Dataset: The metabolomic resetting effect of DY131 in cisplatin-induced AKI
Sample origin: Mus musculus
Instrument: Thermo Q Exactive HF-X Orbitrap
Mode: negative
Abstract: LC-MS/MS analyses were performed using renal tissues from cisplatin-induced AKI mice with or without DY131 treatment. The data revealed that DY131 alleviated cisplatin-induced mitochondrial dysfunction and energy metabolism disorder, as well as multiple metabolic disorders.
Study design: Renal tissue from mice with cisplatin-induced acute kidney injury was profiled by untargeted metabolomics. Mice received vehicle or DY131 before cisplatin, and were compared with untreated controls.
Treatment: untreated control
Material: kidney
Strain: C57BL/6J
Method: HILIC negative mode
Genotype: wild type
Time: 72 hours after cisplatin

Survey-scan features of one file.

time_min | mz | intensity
8.62 | 212.980 | 1.8e4
8.64 | 164.034 | 2.5e4
8.64 | 198.964 | 2.0e4
8.65 | 276.004 | 1.4e4
8.65 | 163.024 | 1.2e4
8.67 | 182.996 | 1.6e4
8.67 | 264.951 | 1.5e4
8.67 | 311.856 | 1.2e4
8.69 | 169.086 | 1.4e4
8.69 | 308.855 | 1.4e4
8.70 | 197.894 | 2.1e4
8.72 | 429.018 | 3.3e4
8.72 | 334.879 | 2.5e4
8.73 | 186.964 | 1.0e5
8.73 | 236.902 | 5.8e4
8.73 | 274.872 | 4.6e4
8.73 | 314.880 | 4.4e4
8.73 | 348.915 | 1.4e4
8.73 | 93.033 | 1.3e4
8.77 | 254.913 | 1.5e5
8.77 | 296.869 | 1.4e4
8.78 | 270.938 | 6.4e4
8.80 | 228.920 | 1.4e5
8.80 | 366.926 | 5.0e4
8.80 | 146.045 | 3.1e4
8.80 | 209.975 | 2.7e4
8.80 | 330.000 | 1.8e4
8.80 | 199.133 | 1.7e4
8.80 | 164.070 | 1.6e4
8.81 | 131.081 | 1.2e5
8.81 | 430.002 | 8.8e4
8.81 | 198.953 | 3.5e4
8.81 | 176.034 | 2.4e4
8.81 | 269.942 | 2.0e4
8.83 | 90.026 | 9.3e4
8.83 | 105.018 | 4.1e4
8.83 | 145.049 | 3.8e4
8.84 | 123.055 | 2.2e4
8.88 | 287.953 | 7.5e4
8.89 | 365.930 | 1.6e4
8.91 | 289.949 | 3.7e4
8.91 | 218.006 | 2.1e4
8.91 | 356.861 | 1.7e4
8.91 | 348.902 | 1.5e4
8.92 | 295.227 | 1.3e4
8.92 | 408.973 | 1.1e4
8.95 | 336.887 | 2.4e4
8.95 | 305.000 | 2.0e4
8.95 | 93.033 | 1.5e4
8.95 | 347.039 | 1.0e4
8.97 | 276.895 | 2.2e4
8.97 | 396.854 | 1.3e4
8.99 | 235.953 | 2.3e4
8.99 | 308.855 | 1.4e4
9.00 | 134.893 | 2.8e4
9.00 | 202.025 | 2.0e4
9.00 | 282.975 | 1.9e4
9.03 | 185.081 | 3.3e4
9.05 | 138.969 | 3.4e4
9.08 | 90.991 | 2.2e4
9.11 | 330.996 | 6.5e4
9.11 | 235.913 | 1.9e4
9.13 | 239.077 | 2.7e4
9.14 | 230.150 | 2.3e4
9.16 | 169.086 | 1.2e4
9.16 | 374.847 | 9.7e3
9.17 | 98.955 | 4.5e4
9.17 | 290.946 | 2.6e4
9.17 | 296.869 | 8.7e3
9.19 | 187.097 | 5.4e4
9.19 | 270.925 | 3.2e4
9.19 | 168.980 | 1.4e4
9.19 | 396.854 | 1.2e4
9.21 | 184.984 | 2.2e4
9.21 | 199.133 | 1.6e4
9.21 | 308.854 | 1.2e4
9.22 | 153.029 | 1.4e4
9.24 | 258.949 | 2.4e4
9.25 | 326.187 | 1.9e4
9.25 | 104.034 | 1.5e4
9.25 | 108.044 | 1.4e4
9.27 | 84.950 | 4.1e4
9.27 | 310.855 | 2.6e4
9.30 | 100.003 | 3.6e4
9.33 | 264.950 | 1.3e4
9.33 | 169.086 | 1.1e4
9.38 | 240.870 | 1.4e4
9.40 | 175.946 | 3.8e4
9.40 | 173.081 | 3.3e4
9.40 | 253.923 | 2.7e4
9.40 | 138.969 | 2.2e4
9.40 | 294.880 | 1.8e4
9.40 | 225.149 | 1.8e4
9.41 | 165.018 | 7.5e4
9.41 | 190.017 | 3.8e4
9.41 | 236.105 | 1.6e4
9.41 | 160.060 | 1.2e4
9.43 | 143.070 | 6.1e4
9.43 | 309.856 | 2.8e4
9.43 | 348.912 | 2.6e4
9.43 | 330.000 | 1.4e4
9.43 | 300.968 | 9.8e3
9.45 | 372.970 | 2.3e4
9.45 | 311.856 | 2.2e4
9.45 | 203.022 | 2.1e4
9.45 | 328.185 | 1.1e4
9.46 | 239.077 | 2.7e4
9.46 | 263.952 | 1.4e4
9.46 | 313.003 | 1.4e4
9.46 | 108.044 | 1.1e4
9.46 | 308.187 | 1.1e4
9.48 | 330.901 | 4.5e4
9.48 | 163.024 | 2.3e4
9.48 | 273.883 | 1.8e4
9.49 | 246.950 | 4.2e4
9.51 | 306.171 | 1.5e4
9.54 | 205.034 | 2.1e4
9.54 | 310.173 | 1.5e4
9.56 | 135.944 | 1.7e5
9.56 | 312.890 | 6.6e4
9.56 | 125.034 | 2.9e4
9.56 | 305.000 | 2.4e4
9.56 | 306.857 | 2.2e4
9.56 | 199.133 | 1.2e4
9.57 | 234.913 | 1.5e5
9.57 | 209.045 | 2.4e4
9.57 | 76.969 | 1.3e4
9.61 | 114.018 | 5.4e4
9.61 | 195.050 | 3.1e4
9.61 | 159.065 | 3.0e4
9.62 | 112.039 | 9.9e4
9.62 | 140.034 | 2.0e4
9.64 | 294.993 | 3.7e4
9.64 | 346.056 | 1.5e4
9.65 | 192.022 | 7.4e4
9.65 | 186.112 | 2.0e4
9.67 | 85.028 | 5.1e4
9.67 | 138.969 | 2.1e4
9.67 | 283.130 | 1.7e4
9.69 | 154.061 | 2.2e4
9.72 | 149.008 | 1.1e4
9.73 | 117.927 | 3.1e4
9.73 | 209.045 | 1.9e4
9.73 | 153.029 | 1.8e4
9.73 | 306.171 | 1.6e4
9.73 | 240.870 | 1.5e4
9.73 | 170.081 | 1.5e4
9.73 | 202.026 | 1.5e4
9.73 | 169.086 | 1.3e4
9.77 | 239.016 | 1.8e4
9.78 | 115.039 | 1.3e5
9.78 | 112.039 | 8.4e4
9.80 | 274.989 | 2.9e4
9.80 | 218.006 | 2.1e4
9.80 | 172.097 | 2.0e4
9.80 | 308.187 | 1.2e4
9.81 | 96.008 | 1.7e4
9.83 | 212.092 | 1.2e4
9.85 | 278.000 | 2.0e4
9.85 | 104.034 | 1.4e4
9.85 | 276.931 | 1.4e4
9.86 | 131.034 | 1.0e5
9.86 | 177.039 | 3.4e4
9.86 | 186.040 | 1.5e4
9.86 | 193.023 | 1.5e4
9.88 | 99.007 | 4.8e4
9.88 | 220.970 | 3.1e4
9.88 | 247.989 | 2.7e4
9.88 | 167.982 | 2.4e4
9.88 | 239.077 | 2.3e4
9.90 | 116.927 | 2.3e5
9.90 | 262.953 | 1.3e5
9.90 | 124.039 | 1.2e5
9.90 | 236.952 | 5.6e4
9.90 | 340.930 | 4.7e4
9.90 | 192.910 | 4.6e4
9.90 | 140.034 | 2.8e4
9.90 | 264.950 | 1.3e4
9.91 | 195.905 | 1.2e5
9.91 | 272.883 | 8.3e4
9.91 | 84.950 | 5.0e4
9.91 | 237.091 | 3.5e4
9.91 | 158.910 | 2.4e4
9.91 | 207.011 | 2.4e4
9.91 | 186.113 | 2.1e4
9.91 | 273.882 | 1.9e4
9.91 | 211.108 | 1.5e4
9.93 | 80.916 | 3.4e4
9.93 | 126.902 | 2.5e4
9.93 | 328.184 | 1.8e4
9.93 | 199.133 | 1.5e4
9.93 | 153.029 | 1.5e4
9.93 | 408.880 | 9.3e3
9.94 | 175.946 | 2.7e4
9.96 | 252.924 | 2.1e5
9.96 | 146.045 | 5.0e4
9.96 | 227.004 | 4.7e4
9.96 | 128.900 | 3.0e4
9.96 | 326.187 | 2.6e4
9.96 | 249.152 | 1.7e4
